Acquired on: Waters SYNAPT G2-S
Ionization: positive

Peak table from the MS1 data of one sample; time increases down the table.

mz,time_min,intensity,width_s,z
318.229,7.27,2.7e2,6,-
366.138,7.27,1.4e2,3,-
569.330,7.28,5.9e2,5,-
181.980,7.28,2.6e2,4,-
225.107,7.28,2.6e2,4,-
239.086,7.28,5.4e2,4,-
174.123,7.28,3.0e2,2,-
94.959,7.28,2.7e2,39,-
219.050,7.28,2.6e2,4,-
136.924,7.28,2.5e2,3,-
131.924,7.28,2.3e2,29,-
200.141,7.29,5.9e2,5,-
144.977,7.29,4.1e2,10,-
142.960,7.29,3.2e2,3,-
114.957,7.29,3.0e2,3,-
166.954,7.29,2.7e2,6,-
241.101,7.29,1.6e2,2,-
115.957,7.29,3.6e2,5,-
118.080,7.29,3.3e2,2,-
273.131,7.29,2.4e2,6,-
124.080,7.30,3.2e2,8,-
157.998,7.30,2.6e2,7,-
114.965,7.30,2.4e2,9,-
144.987,7.30,2.8e2,5,-
944.380,7.30,2.6e2,5,-
284.240,7.30,2.3e2,4,-
95.967,7.30,2.2e2,2,-
133.059,7.31,3.8e2,5,-
89.933,7.31,1.6e2,3,-
216.127,7.32,4.7e2,3,-
90.970,7.32,2.2e2,4,-
277.095,7.32,3.6e2,3,-
578.354,7.32,3.1e2,5,-
183.108,7.32,2.8e2,4,-
274.090,7.32,2.8e2,2,-
114.084,7.32,2.7e2,9,-
251.124,7.32,2.6e2,3,-
172.972,7.32,2.3e2,4,-
219.053,7.32,4.7e2,10,-
111.962,7.32,3.3e2,5,-
